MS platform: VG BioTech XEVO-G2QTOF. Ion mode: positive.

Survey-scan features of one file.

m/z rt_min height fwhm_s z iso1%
207.138 4.48 7.3e2 4 - -
158.002 4.48 5.4e2 1 - -
635.277 4.48 5.4e2 1 - -
199.989 4.48 4.8e2 3 - -
208.067 4.48 3.2e2 1 - -
158.005 4.48 6.2e2 1 - -
231.055 4.48 3.5e2 1 - -
124.076 4.49 3.3e2 2 - -
512.200 4.49 4.7e2 2 - -
130.009 4.49 3.7e2 2 - -
340.082 4.49 4.7e2 1 - -
340.076 4.50 5.3e2 1 1 32
139.987 4.52 3.3e2 1 - -
116.071 4.52 5.9e2 1 - -
184.985 4.52 4.0e2 3 - -
182.083 4.53 4.7e2 1 - -
152.071 4.53 5.4e2 1 - -
90.505 4.53 3.9e2 1 - -
648.129 4.53 3.2e2 2 - -
111.522 4.53 3.8e2 2 - -
340.080 4.54 4.2e2 1 - -
113.017 4.54 3.3e2 1 - -
89.509 4.55 4.0e2 1 - -
139.989 4.55 3.2e2 1 - -
156.967 4.55 4.4e2 5 - -
116.071 4.56 5.2e2 3 - -
159.966 4.56 3.5e2 1 - -
171.148 4.58 3.5e2 1 - -
158.003 4.58 4.6e2 3 - -
648.125 4.59 3.7e2 1 - -
159.965 4.60 4.6e2 3 - -
191.035 4.60 4.4e2 2 - -
487.123 4.61 4.7e2 1 - -
191.140 4.61 3.6e2 0 - -
209.155 4.61 4.7e2 2 - -
335.060 4.61 3.9e2 1 - -
199.988 4.61 4.3e2 4 - -
169.978 4.62 7.3e2 11 - -
388.161 4.62 6.0e2 1 - -
647.128 4.62 5.4e2 7 - -
89.510 4.62 5.0e2 1 - -
156.965 4.63 3.4e2 2 - -
158.003 4.64 5.8e2 1 - -
388.158 4.64 5.4e2 1 - -
127.040 4.64 3.3e2 2 - -
159.963 4.64 3.6e2 1 - -
89.507 4.64 6.7e2 1 - -
111.984 4.65 3.4e2 2 - -
171.147 4.65 4.1e2 1 - -
113.017 4.66 3.3e2 1 - -
171.990 4.66 4.1e2 2 - -
113.964 4.67 7.5e2 4 - -
592.175 4.68 4.2e2 2 - -
576.180 4.68 3.3e2 2 - -
171.994 4.71 7.4e2 3 - -
156.967 4.71 4.5e2 3 - -
199.987 4.71 5.7e2 5 - -
158.002 4.72 4.8e2 1 - -
207.139 4.72 3.4e2 1 - -
116.072 4.72 4.7e2 3 - -
110.521 4.73 3.5e2 1 - -
154.988 4.73 4.9e2 1 - -
647.131 4.73 4.0e2 2 - -
159.965 4.73 3.7e2 1 - -
145.931 4.74 3.5e2 1 - -
98.512 4.75 4.7e2 2 - -
601.268 4.75 4.8e2 2 - -
158.944 4.75 4.4e2 1 - -
647.120 4.75 3.3e2 1 - -
154.991 4.76 5.3e2 4 - -
601.260 4.76 4.4e2 1 - -
137.988 4.76 4.0e2 1 - -
110.521 4.76 3.5e2 2 - -
158.001 4.77 4.9e2 1 - -
116.070 4.77 3.8e2 1 - -
159.960 4.77 3.5e2 1 - -
139.989 4.77 4.5e2 1 - -
113.965 4.78 6.3e2 1 - -
335.157 4.78 3.2e2 1 - -
96.962 4.79 4.1e2 1 - -
335.162 4.79 6.9e2 2 - -
113.964 4.79 6.4e2 2 - -
158.003 4.79 6.3e2 4 - -
207.065 4.80 6.6e2 2 - -
110.522 4.80 3.9e2 1 - -
199.989 4.80 5.2e2 4 - -
184.983 4.80 3.6e2 1 - -
156.967 4.81 3.7e2 2 - -
111.985 4.83 3.4e2 2 - -
647.127 4.83 3.6e2 1 - -
113.964 4.83 7.2e2 1 - -
615.238 4.83 3.5e2 1 - -
111.522 4.84 4.3e2 1 - -
159.964 4.85 6.5e2 2 - -
341.149 4.85 5.3e2 1 - -
184.988 4.86 3.9e2 1 - -
156.964 4.87 3.8e2 1 - -
199.986 4.87 4.5e2 1 - -
110.519 4.87 3.9e2 0 - -
113.016 4.87 3.4e2 1 - -
98.513 4.87 3.8e2 1 - -
111.984 4.88 3.3e2 1 - -
90.507 4.89 4.5e2 1 - -
137.988 4.90 3.7e2 4 - -
254.610 4.90 4.8e2 1 - -
268.576 4.90 4.6e2 2 - -
124.076 4.91 5.2e2 3 - -
223.989 4.91 3.4e2 1 - -
508.202 4.91 3.6e2 2 - -
575.283 4.91 4.4e2 3 - -
330.109 4.91 3.7e2 1 - -
287.141 4.91 3.3e2 3 - -
122.061 4.92 5.4e2 2 - -
254.607 4.92 6.6e2 1 - -
619.276 4.92 5.1e2 1 - -
212.092 4.92 4.4e2 1 - -
483.232 4.92 3.2e2 2 - -
665.283 4.92 5.8e2 3 - -
329.607 4.92 3.9e2 2 - -
184.986 4.93 5.1e2 2 - -
116.072 4.93 5.4e2 2 - -
171.150 4.93 3.9e2 2 - -
111.523 4.94 4.1e2 1 - -
665.278 4.94 4.5e2 1 - -
159.964 4.94 3.5e2 3 - -
199.993 4.94 3.4e2 0 - -
619.277 4.94 3.6e2 1 - -
156.966 4.95 4.8e2 2 - -
191.144 4.95 4.3e2 1 - -
241.203 4.95 3.2e2 1 - -
110.523 4.95 3.9e2 1 - -
199.988 4.95 6.3e2 1 - -
209.155 4.95 5.9e2 2 - -
158.003 4.96 5.8e2 2 - -
154.991 4.96 6.5e2 7 - -
184.988 4.97 4.4e2 1 - -
116.071 4.98 4.3e2 2 - -
139.988 4.98 3.3e2 5 - -
111.521 4.98 3.8e2 3 - -
184.984 4.99 4.6e2 1 - -
113.966 5.00 4.3e2 1 - -
229.139 5.01 4.3e2 1 - -
207.158 5.02 4.8e2 1 - -
229.141 5.02 5.4e2 1 - -
439.199 5.03 3.6e2 1 - -
111.985 5.03 3.3e2 1 - -
111.522 5.03 3.4e2 1 - -
98.513 5.03 4.7e2 1 - -
159.964 5.03 4.5e2 2 - -
186.986 5.03 3.3e2 1 - -
156.964 5.04 4.3e2 1 - -
90.508 5.04 3.8e2 1 - -
209.153 5.04 3.4e2 1 - -
139.988 5.04 3.4e2 4 - -
207.065 5.05 3.6e2 1 - -
241.204 5.05 3.2e2 1 - -
116.071 5.06 5.5e2 2 - -
159.966 5.06 3.8e2 1 - -
90.508 5.06 4.6e2 2 - -
98.513 5.06 4.6e2 2 - -
171.149 5.06 4.4e2 1 - -
113.018 5.06 3.8e2 0 - -
111.985 5.06 4.0e2 1 - -
111.521 5.07 3.9e2 3 - -
229.142 5.07 3.6e2 1 - -
199.989 5.07 4.8e2 2 - -
156.967 5.07 4.5e2 4 - -
158.004 5.07 5.1e2 2 - -
96.962 5.08 3.8e2 5 - -
139.988 5.08 3.3e2 3 - -
199.985 5.08 4.9e2 1 - -
159.963 5.08 3.6e2 2 - -
116.069 5.10 3.6e2 1 - -
512.202 5.10 5.5e2 2 - -
315.106 5.10 5.8e2 2 - -
124.076 5.10 3.5e2 2 - -
636.271 5.10 4.2e2 1 - -
336.598 5.11 6.9e2 2 - -
620.227 5.11 4.2e2 1 - -
452.225 5.11 3.6e2 1 - -
574.271 5.11 5.8e2 1 - -
328.095 5.11 7.4e2 1 - -
171.992 5.11 5.0e2 2 - -
338.100 5.11 3.8e2 1 - -
329.098 5.11 3.6e2 0 - -
328.098 5.11 6.6e2 2 - -
287.138 5.11 6.3e2 2 - -
673.191 5.11 4.8e2 1 - -
182.080 5.11 3.7e2 2 - -
617.256 5.11 4.6e2 1 - -
329.093 5.12 3.8e2 1 - -
313.114 5.12 3.8e2 1 - -
602.269 5.12 3.7e2 2 1 43
452.216 5.12 3.6e2 2 - -
314.602 5.12 7.5e2 2 - -
184.985 5.12 4.8e2 2 - -
287.141 5.12 4.4e2 2 - -
591.287 5.13 4.0e2 0 - -
89.503 5.13 3.9e2 1 - -
512.195 5.13 5.9e2 1 - -
199.988 5.14 4.9e2 2 - -
184.985 5.14 4.7e2 3 - -
159.964 5.14 4.7e2 2 - -
575.275 5.14 3.5e2 1 - -
90.506 5.15 5.0e2 2 - -
98.513 5.15 3.2e2 1 - -
337.108 5.15 4.4e2 1 - -
325.112 5.16 5.1e2 1 - -
159.967 5.16 3.7e2 1 - -
156.966 5.16 4.2e2 1 - -
171.150 5.16 5.3e2 2 - -
113.965 5.16 6.3e2 2 - -
111.521 5.16 4.6e2 2 - -
337.104 5.17 6.4e2 1 - -
96.961 5.17 4.1e2 2 - -
141.983 5.17 3.4e2 4 - -
184.987 5.18 4.6e2 2 - -
154.990 5.18 6.4e2 2 - -
488.126 5.18 3.2e2 1 - -
199.988 5.18 6.8e2 8 - -
184.984 5.19 5.6e2 1 - -
158.002 5.19 6.0e2 2 - -
156.967 5.19 5.2e2 2 - -
342.262 5.19 3.8e2 2 - -
111.985 5.20 3.4e2 6 - -
113.017 5.20 3.4e2 2 - -
111.522 5.23 3.8e2 6 - -
159.965 5.23 3.7e2 5 - -
110.521 5.24 4.1e2 1 - -
98.513 5.24 3.4e2 1 - -
116.072 5.25 4.4e2 2 - -
156.967 5.26 3.8e2 2 - -
90.507 5.26 4.7e2 1 - -
90.503 5.26 4.0e2 1 - -
617.259 5.27 3.6e2 1 - -
90.503 5.28 3.4e2 1 - -
543.211 5.29 5.2e2 2 - -
96.964 5.29 3.3e2 1 - -
156.969 5.29 4.7e2 1 - -
113.018 5.29 3.6e2 4 - -
159.965 5.29 4.9e2 1 - -
89.505 5.29 4.5e2 1 - -
209.156 5.30 3.4e2 2 - -
171.149 5.30 4.3e2 1 - -
96.962 5.30 4.2e2 1 - -
184.987 5.30 6.0e2 5 - -
199.990 5.30 5.3e2 2 - -
139.990 5.32 4.0e2 1 - -
171.151 5.33 3.7e2 1 - -
111.523 5.34 4.7e2 0 - -
90.505 5.34 4.3e2 1 - -
159.962 5.35 4.3e2 1 - -
159.967 5.35 4.8e2 1 - -
191.143 5.36 6.6e2 2 - -
199.988 5.36 6.0e2 5 - -
110.523 5.36 3.6e2 2 - -
96.962 5.37 4.9e2 1 - -
184.986 5.38 5.7e2 6 - -
137.988 5.38 5.0e2 3 - -
102.129 5.38 3.6e2 1 - -
156.966 5.39 3.8e2 3 - -
90.505 5.40 4.4e2 1 - -
111.986 5.41 3.4e2 1 - -
158.000 5.42 4.2e2 1 - -
543.210 5.42 5.2e2 2 - -
159.962 5.42 4.6e2 1 - -
116.070 5.43 5.3e2 1 - -
156.967 5.43 5.2e2 2 - -
90.507 5.43 4.7e2 3 - -
137.988 5.43 5.3e2 2 - -
543.201 5.43 5.1e2 3 1 28
158.003 5.44 4.7e2 5 - -
139.989 5.44 5.3e2 3 - -
111.986 5.45 3.6e2 1 - -
207.104 5.46 4.4e2 1 - -
366.038 5.46 4.2e2 2 - -
171.993 5.46 7.4e2 1 - -
163.113 5.46 6.2e2 3 - -
116.072 5.47 4.5e2 1 - -
133.102 5.47 5.5e2 3 - -
525.206 5.48 6.7e2 1 - -
526.205 5.48 3.8e2 2 - -
154.990 5.48 4.6e2 1 - -
421.188 5.48 3.2e2 2 - -
98.513 5.48 4.2e2 1 - -
366.042 5.48 3.4e2 1 - -
111.522 5.48 4.2e2 3 - -
543.211 5.49 7.5e2 1 1 43
163.114 5.50 3.6e2 2 - -
199.989 5.50 6.6e2 7 - -
89.508 5.51 7.4e2 2 - -
110.522 5.51 4.0e2 2 - -
199.991 5.51 4.4e2 1 - -
525.207 5.51 4.6e2 1 - -
525.190 5.51 4.6e2 1 - -
98.514 5.52 3.5e2 1 - -
137.989 5.52 6.0e2 1 - -
543.200 5.53 3.4e2 1 - -
90.506 5.53 5.9e2 2 - -
184.987 5.53 6.4e2 2 - -
158.003 5.53 6.8e2 2 - -
110.519 5.54 4.1e2 1 - -
130.010 5.54 3.6e2 1 - -
112.519 5.54 3.7e2 1 - -
113.018 5.56 3.8e2 2 - -
110.522 5.56 4.0e2 2 - -
113.966 5.56 4.8e2 1 - -
140.998 5.56 3.2e2 1 - -
156.965 5.57 4.1e2 1 - -
139.989 5.57 5.7e2 3 - -
98.513 5.57 3.2e2 1 - -
171.150 5.58 3.8e2 1 - -
241.885 5.58 3.7e2 2 1 22
154.991 5.58 6.8e2 4 - -
111.522 5.58 4.7e2 3 - -
116.073 5.59 4.7e2 0 - -
90.507 5.60 5.5e2 1 - -
158.003 5.60 4.4e2 1 - -
145.931 5.61 3.3e2 1 - -
171.996 5.62 4.3e2 1 - -
96.964 5.62 3.6e2 1 - -
91.506 5.63 3.4e2 1 - -
186.981 5.63 3.3e2 2 - -
159.963 5.63 3.9e2 2 - -
89.504 5.63 4.1e2 1 - -
98.512 5.63 3.9e2 2 - -
199.989 5.64 5.4e2 2 - -
182.964 5.65 3.7e2 1 - -
90.505 5.65 5.2e2 1 - -
111.985 5.65 3.5e2 2 - -
171.149 5.66 4.4e2 2 - -
130.008 5.66 3.4e2 1 - -
98.513 5.66 4.3e2 1 - -
159.966 5.67 3.7e2 1 - -
110.522 5.67 3.7e2 2 - -
158.006 5.67 3.4e2 1 - -
171.993 5.67 6.8e2 3 - -
179.107 5.67 4.0e2 2 - -
663.255 5.68 6.0e2 1 1 26
647.265 5.68 4.6e2 0 - -
96.964 5.68 3.7e2 2 - -
112.519 5.68 4.0e2 1 - -
154.990 5.68 6.0e2 2 - -
158.002 5.69 5.1e2 2 - -
647.278 5.69 4.3e2 0 - -
191.145 5.69 3.5e2 1 - -
111.522 5.69 5.1e2 2 - -
89.504 5.69 3.2e2 1 - -
171.149 5.70 4.7e2 1 - -
113.960 5.70 3.4e2 1 - -
159.962 5.70 5.2e2 1 - -
109.023 5.70 3.2e2 3 - -
158.006 5.71 3.7e2 1 - -
111.524 5.71 4.8e2 2 - -
90.507 5.72 4.5e2 3 - -
113.965 5.74 6.4e2 3 - -
158.005 5.75 5.5e2 3 - -
139.989 5.76 4.9e2 5 - -
111.522 5.76 5.1e2 4 - -
156.966 5.76 6.0e2 2 - -
113.017 5.76 3.4e2 1 - -
89.508 5.77 7.0e2 1 - -
184.983 5.77 4.4e2 2 - -
111.985 5.77 3.9e2 2 - -
90.508 5.78 5.5e2 1 - -
116.071 5.78 4.3e2 2 - -
110.521 5.79 3.9e2 1 - -
141.985 5.79 3.4e2 3 - -
111.987 5.80 4.1e2 1 - -
110.522 5.81 3.9e2 1 - -
158.004 5.82 4.9e2 1 - -
98.514 5.82 3.6e2 1 - -
116.072 5.83 4.1e2 5 - -
171.151 5.83 3.5e2 4 - -
156.967 5.84 4.1e2 4 - -
90.507 5.84 6.1e2 2 - -
98.513 5.85 3.7e2 1 - -
141.983 5.85 3.5e2 1 - -
140.998 5.85 3.2e2 0 - -
156.965 5.85 4.0e2 1 - -
113.019 5.85 3.4e2 1 - -
199.989 5.86 6.4e2 10 - -
615.246 5.86 4.4e2 3 - -
111.985 5.86 4.5e2 3 - -
159.964 5.86 6.0e2 2 - -
156.965 5.88 4.9e2 1 - -
186.982 5.89 3.3e2 3 - -
111.522 5.89 5.7e2 1 - -
116.070 5.89 3.9e2 1 - -
137.988 5.90 6.4e2 2 - -
116.072 5.91 3.9e2 1 - -
96.962 5.92 5.1e2 2 - -
158.004 5.92 4.7e2 2 - -
156.968 5.92 4.8e2 1 - -
98.514 5.92 3.2e2 2 - -
110.522 5.93 4.5e2 1 - -
90.510 5.93 4.6e2 1 - -
171.148 5.94 3.8e2 1 - -
113.018 5.96 3.6e2 3 - -
137.988 5.96 5.0e2 2 - -
